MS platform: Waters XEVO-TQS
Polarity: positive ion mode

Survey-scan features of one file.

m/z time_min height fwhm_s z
687.011 0.74 1.6e7 12 -
414.838 0.74 1.6e7 26 -
144.555 0.74 1.5e7 22 -
536.909 0.74 1.4e7 10 -
370.860 0.76 1.9e7 34 -
760.683 0.76 1.5e7 31 -
414.774 0.76 1.4e7 10 -
181.303 0.79 2.5e7 10 -
180.599 0.81 2.2e7 14 -
162.033 0.81 1.7e7 7 -
269.010 0.81 1.7e7 13 -
180.535 0.81 1.7e7 8 -
268.882 0.81 1.6e7 10 -
161.905 0.81 1.6e7 7 -
268.370 0.81 1.5e7 11 -
270.354 0.81 1.5e7 11 -
263.120 0.81 1.1e7 5 -
267.346 0.81 1.0e7 5 -
262.928 0.81 1.0e7 4 -
356.457 0.83 2.4e7 17 -
251.021 0.83 2.3e7 11 -
356.393 0.83 2.2e7 15 -
250.893 0.83 2.2e7 10 -
250.701 0.83 2.1e7 11 -
179.382 0.83 2.0e7 7 -
799.023 0.83 2.0e7 22 -
252.621 0.83 2.0e7 8 -
253.069 0.83 1.9e7 10 -
356.329 0.83 1.9e7 16 -
269.202 0.83 1.8e7 10 -
161.969 0.83 1.7e7 7 -
800.111 0.83 1.6e7 16 -
162.225 0.83 1.6e7 6 -
161.777 0.83 1.6e7 7 -
271.955 0.83 1.6e7 10 -
271.763 0.83 1.6e7 8 -
161.713 0.83 1.5e7 7 -
272.019 0.83 1.5e7 10 -
253.197 0.83 1.5e7 8 -
271.699 0.83 1.5e7 8 -
271.827 0.83 1.5e7 10 -
251.213 0.83 1.5e7 8 -
268.562 0.83 1.4e7 8 -
161.649 0.83 1.4e7 7 -
268.626 0.83 1.4e7 8 -
359.274 0.83 1.2e7 10 -
268.434 0.83 1.2e7 8 -
161.584 0.83 1.2e7 5 -
144.491 0.83 1.1e7 5 -
164.081 0.83 1.0e7 4 -
164.145 0.83 9.1e6 4 -
250.957 0.85 2.1e7 10 -
250.765 0.85 2.1e7 11 -
252.941 0.85 2.0e7 11 -
250.573 0.85 1.8e7 10 -
250.637 0.85 1.8e7 11 -
252.877 0.85 1.8e7 10 -
252.685 0.85 1.7e7 10 -
252.557 0.85 1.7e7 10 -
268.690 0.85 1.7e7 10 -
271.635 0.85 1.6e7 8 -
268.818 0.85 1.6e7 8 -
162.097 0.85 1.6e7 8 -
271.891 0.85 1.6e7 8 -
268.754 0.85 1.6e7 7 -
252.493 0.85 1.5e7 8 -
272.147 0.85 1.5e7 7 -
161.841 0.85 1.5e7 10 -
268.498 0.85 1.4e7 8 -
271.507 0.85 1.4e7 8 -
269.330 0.85 1.4e7 7 -
801.135 0.85 1.4e7 20 -
269.138 0.85 1.3e7 10 -
271.571 0.85 1.3e7 7 -
449.661 0.85 1.1e7 13 -
162.289 0.85 1.1e7 4 -
448.061 0.85 1.1e7 12 -
269.266 0.85 9.7e6 5 -
262.736 0.85 9.2e6 4 -
164.017 0.85 8.2e6 4 -
358.313 0.86 2.4e7 19 -
250.829 0.86 2.1e7 10 -
357.161 0.86 2.1e7 17 -
799.727 0.86 2.0e7 20 -
252.813 0.86 1.9e7 12 -
251.149 0.86 1.8e7 10 -
799.919 0.86 1.8e7 20 -
253.133 0.86 1.8e7 10 -
447.869 0.86 1.7e7 16 -
358.249 0.86 1.6e7 15 -
250.509 0.86 1.6e7 8 -
447.805 0.86 1.6e7 15 -
800.559 0.86 1.6e7 15 -
269.074 0.86 1.5e7 11 -
272.083 0.86 1.5e7 8 -
268.946 0.86 1.5e7 11 -
250.445 0.86 1.4e7 7 -
800.367 0.86 1.4e7 16 -
447.997 0.86 1.3e7 13 -
801.391 0.86 1.3e7 11 -
449.789 0.86 1.2e7 12 -
272.211 0.86 1.2e7 6 -
449.405 0.86 1.0e7 12 -
445.501 0.86 1.0e7 8 -
359.210 0.88 2.0e7 16 -
251.085 0.88 1.9e7 10 -
357.225 0.88 1.6e7 13 -
447.293 0.88 1.5e7 15 -
800.239 0.88 1.4e7 13 -
252.429 0.88 1.2e7 7 -
445.629 0.88 1.2e7 10 -
445.821 0.88 1.1e7 10 -
446.013 0.88 1.1e7 8 -
801.519 0.88 9.5e6 8 -
341.605 0.88 9.1e6 6 -
798.639 0.90 2.2e7 20 -
253.005 0.90 2.0e7 10 -
447.549 0.90 1.9e7 17 -
447.485 0.90 1.8e7 16 -
252.749 0.90 1.8e7 11 -
447.933 0.90 1.7e7 16 -
800.943 0.90 1.5e7 16 -
447.357 0.90 1.5e7 16 -
800.687 0.90 1.4e7 15 -
356.265 0.90 1.3e7 7 -
449.725 0.90 1.3e7 12 -
449.533 0.90 1.2e7 13 -
449.853 0.90 1.2e7 11 -
449.341 0.90 1.1e7 10 -
445.757 0.90 1.1e7 13 -
445.565 0.90 1.1e7 11 -
445.372 0.90 1.1e7 8 -
341.797 0.90 1.0e7 8 -
449.917 0.90 9.7e6 7 -
798.831 0.92 2.2e7 21 -
799.151 0.92 2.0e7 21 -
447.613 0.92 1.8e7 18 -
799.279 0.92 1.8e7 20 -
799.599 0.92 1.8e7 17 -
800.047 0.92 1.8e7 20 -
447.677 0.92 1.7e7 16 -
447.741 0.92 1.7e7 16 -
447.421 0.92 1.7e7 16 -
834.866 0.92 1.4e7 13 -
447.229 0.92 1.4e7 11 -
449.277 0.92 1.2e7 8 -
445.885 0.92 1.2e7 11 -
798.383 0.92 1.1e7 11 -
798.959 0.93 2.3e7 22 -
798.767 0.93 2.3e7 21 -
799.087 0.93 2.2e7 18 -
799.215 0.93 1.9e7 21 -
799.343 0.93 1.8e7 21 -
799.663 0.93 1.8e7 15 -
834.418 0.93 1.8e7 15 -
798.575 0.93 1.8e7 21 -
799.855 0.93 1.7e7 19 -
798.511 0.93 1.7e7 19 -
800.815 0.93 1.6e7 15 -
760.747 0.93 1.6e7 26 -
799.983 0.93 1.6e7 18 -
800.175 0.93 1.6e7 14 -
800.879 0.93 1.5e7 16 -
834.738 0.93 1.5e7 10 -
800.303 0.93 1.5e7 13 -
801.071 0.93 1.5e7 17 -
801.007 0.93 1.5e7 14 -
798.447 0.93 1.4e7 15 -
801.199 0.93 1.3e7 14 -
800.623 0.93 1.3e7 15 -
835.250 0.93 1.2e7 6 -
761.195 0.93 1.2e7 10 -
801.455 0.93 1.1e7 11 -
835.378 0.93 1.1e7 5 -
801.583 0.93 9.3e6 7 -
538.894 0.93 8.9e6 8 -
798.703 0.95 2.2e7 23 -
798.895 0.95 2.0e7 21 -
799.407 0.95 2.0e7 21 -
751.082 0.95 1.9e7 17 -
800.431 0.95 1.9e7 15 -
799.471 0.95 1.8e7 20 -
799.535 0.95 1.8e7 17 -
799.791 0.95 1.7e7 16 -
834.482 0.95 1.7e7 15 -
800.751 0.95 1.5e7 14 -
761.067 0.95 1.5e7 25 -
760.811 0.95 1.5e7 35 -
750.762 0.95 1.5e7 15 -
831.346 0.95 1.5e7 12 -
834.802 0.95 1.4e7 13 -
761.003 0.95 1.4e7 25 -
834.674 0.95 1.4e7 12 -
800.495 0.95 1.4e7 13 -
760.939 0.95 1.4e7 12 -
834.610 0.95 1.4e7 13 -
751.146 0.95 1.4e7 17 -
751.210 0.95 1.4e7 14 -
834.994 0.95 1.3e7 10 -
835.058 0.95 1.3e7 10 -
801.327 0.95 1.3e7 13 -
801.263 0.95 1.3e7 14 -
449.469 0.95 1.2e7 11 -
751.402 0.95 1.1e7 8 -
761.387 0.95 1.1e7 5 -
498.055 0.95 9.7e6 8 -
536.397 0.97 1.7e7 15 -
370.924 0.97 1.6e7 22 -
686.883 0.97 1.5e7 10 -
750.890 0.97 1.5e7 19 -
686.755 0.97 1.5e7 15 -
834.546 0.97 1.5e7 13 -
835.122 0.97 1.3e7 10 -
536.589 0.97 1.3e7 13 -
751.274 0.97 1.3e7 13 -
536.717 0.97 1.2e7 10 -
835.314 0.97 1.0e7 4 -
536.973 0.97 1.0e7 7 -
834.930 0.99 1.4e7 12 -
761.131 0.99 1.3e7 21 -
610.649 1.01 2.1e7 109 -
415.094 1.01 1.8e7 33 -
536.205 1.01 1.6e7 22 -
371.372 1.01 1.4e7 23 -
415.478 1.01 1.3e7 13 -
537.101 1.01 1.1e7 4 -
371.180 1.02 1.9e7 34 -
415.222 1.02 1.8e7 36 -
371.244 1.02 1.7e7 33 -
535.757 1.02 1.7e7 88 -
415.350 1.02 1.7e7 32 -
750.826 1.02 1.5e7 18 -
686.563 1.02 1.5e7 16 -
750.954 1.02 1.5e7 19 -
414.774 1.02 1.4e7 7 -
611.609 1.04 1.8e7 84 -
536.077 1.04 1.8e7 91 -
261.200 1.04 1.7e7 6 -
261.136 1.04 1.7e7 6 -
260.752 1.04 1.7e7 4 -
348.967 1.04 1.7e7 8 -
260.816 1.04 1.6e7 6 -
304.796 1.04 1.6e7 5 -
260.944 1.04 1.6e7 6 -
261.264 1.04 1.6e7 6 -
687.075 1.04 1.5e7 12 -
349.351 1.04 1.3e7 4 -
750.570 1.04 1.2e7 16 -
612.121 1.06 2.1e7 103 -
415.158 1.06 1.9e7 38 -
611.289 1.06 1.8e7 84 -
415.030 1.06 1.7e7 39 -
349.223 1.06 1.7e7 7 -
261.008 1.06 1.7e7 7 -
261.072 1.06 1.7e7 7 -
349.095 1.06 1.7e7 11 -
414.902 1.06 1.6e7 31 -
349.159 1.06 1.6e7 8 -
305.372 1.06 1.6e7 5 -
349.031 1.06 1.5e7 7 -
260.880 1.06 1.5e7 4 -
349.287 1.06 1.5e7 6 -
612.313 1.06 1.3e7 8 -
145.131 1.08 2.2e7 51 -
610.969 1.08 2.1e7 109 -
371.116 1.08 1.9e7 20 -
371.052 1.08 1.8e7 36 -
414.966 1.08 1.7e7 23 -
415.286 1.08 1.7e7 33 -
370.988 1.08 1.6e7 40 -
535.565 1.08 1.4e7 14 -
686.627 1.08 1.3e7 13 -
393.009 1.08 1.3e7 4 -
488.645 1.09 2.5e7 7 -
542.094 1.09 2.5e7 54 -
542.606 1.09 2.4e7 19 -
542.030 1.09 2.3e7 73 -
541.966 1.09 2.2e7 85 -
542.670 1.09 2.2e7 15 -
541.902 1.09 2.2e7 18 -
611.161 1.09 2.1e7 105 -
145.003 1.09 2.0e7 58 -
570.963 1.09 1.8e7 7 -
144.875 1.09 1.8e7 46 -
571.155 1.09 1.8e7 6 -
535.949 1.09 1.7e7 96 -
348.839 1.09 1.4e7 6 -
686.819 1.09 1.4e7 13 -
542.542 1.11 2.6e7 13 -
488.453 1.11 2.5e7 19 -
488.581 1.11 2.4e7 8 -
144.939 1.11 2.3e7 58 -
570.771 1.11 2.3e7 32 -
516.810 1.11 2.3e7 7 -
569.939 1.11 2.3e7 7 -
145.067 1.11 2.2e7 55 -
570.835 1.11 2.0e7 22 -
513.673 1.11 1.9e7 4 -
516.874 1.11 1.9e7 4 -
488.709 1.11 1.9e7 4 -
571.411 1.11 1.9e7 5 -
571.283 1.11 1.9e7 7 -
542.734 1.11 1.8e7 10 -
571.347 1.11 1.8e7 11 -
145.195 1.11 1.7e7 31 -
571.539 1.11 1.7e7 6 -
571.475 1.11 1.7e7 5 -
571.091 1.11 1.6e7 6 -
571.027 1.11 1.6e7 5 -
571.603 1.11 1.5e7 4 -
460.672 1.13 2.5e7 12 -
144.811 1.13 2.0e7 35 -
460.736 1.13 1.9e7 4 -
570.899 1.13 1.7e7 10 -
144.619 1.13 1.6e7 29 -
401.907 1.15 2.5e7 8 -
401.843 1.15 2.5e7 10 -
401.971 1.15 2.4e7 24 -
402.611 1.15 2.3e7 7 -
610.777 1.15 2.0e7 115 -
611.865 1.15 1.9e7 103 -
611.545 1.15 1.8e7 78 -
325.985 1.16 2.6e7 26 -
610.393 1.16 2.6e7 105 -
326.561 1.16 2.3e7 42 -
611.033 1.16 2.2e7 105 -
611.929 1.16 2.0e7 114 -
611.225 1.16 2.0e7 105 -
611.737 1.16 2.0e7 91 -
325.857 1.16 1.9e7 5 -
611.801 1.16 1.8e7 87 -
535.693 1.16 1.6e7 79 -
612.185 1.16 1.6e7 93 -
387.760 1.18 2.5e7 43 -
325.921 1.18 2.4e7 12 -
326.626 1.18 2.3e7 17 -
610.841 1.18 2.2e7 105 -
610.521 1.18 2.2e7 107 -
388.720 1.18 2.0e7 60 -
535.885 1.18 1.9e7 102 -
389.361 1.18 1.8e7 5 -
389.297 1.18 1.7e7 5 -
610.713 1.20 2.3e7 102 -
268.370 1.20 2.3e7 90 -
610.457 1.20 2.2e7 107 -
268.306 1.20 2.2e7 89 -
268.434 1.20 2.1e7 103 -
268.498 1.20 2.0e7 120 -
610.905 1.22 2.1e7 111 -
362.794 1.22 1.9e7 122 -
334.756 1.23 2.6e7 62 -
239.818 1.23 2.5e7 138 -
239.754 1.23 2.2e7 111 -
334.820 1.23 1.7e7 13 -
536.269 1.27 1.3e7 18 -
334.884 1.27 1.3e7 5 -
305.692 1.29 2.2e7 125 -
268.562 1.29 1.7e7 115 -
686.883 1.29 1.5e7 19 -
305.756 1.29 1.4e7 12 -
331.555 1.32 1.7e7 15 -
346.150 1.32 1.4e7 7 -
611.481 1.36 1.6e7 78 -
535.565 1.36 1.5e7 64 -
760.747 1.36 1.3e7 19 -
760.875 1.36 1.3e7 8 -
610.585 1.39 2.1e7 105 -
349.287 1.39 1.5e7 14 -
686.755 1.39 1.4e7 15 -
144.683 1.39 1.3e7 10 -
686.499 1.41 1.6e7 29 -
536.205 1.41 1.6e7 46 -
144.811 1.41 1.4e7 11 -
349.095 1.43 1.5e7 119 -
686.947 1.43 1.4e7 21 -
609.497 1.45 2.5e7 107 -
401.907 1.45 1.5e7 15 -
612.057 1.46 1.8e7 104 -
349.159 1.46 1.5e7 111 -
686.691 1.46 1.4e7 47 -
139.689 1.46 1.3e7 8 -
348.839 1.46 1.3e7 6 -
611.993 1.48 1.9e7 92 -
611.417 1.48 1.9e7 71 -
488.197 1.48 1.4e7 11 -
611.353 1.50 1.8e7 80 -
542.606 1.50 1.4e7 40 -
402.548 1.52 1.4e7 19 -
488.133 1.53 1.3e7 25 -
609.433 1.55 1.8e7 103 -
611.673 1.55 1.7e7 103 -
569.939 1.55 1.3e7 28 -
535.821 1.57 1.6e7 85 -
349.031 1.57 1.5e7 112 -
611.097 1.59 2.1e7 114 -
349.351 1.59 1.4e7 112 -
686.563 1.62 1.4e7 40 -
686.819 1.62 1.4e7 49 -
761.067 1.62 1.2e7 15 -
144.875 1.62 1.2e7 14 -
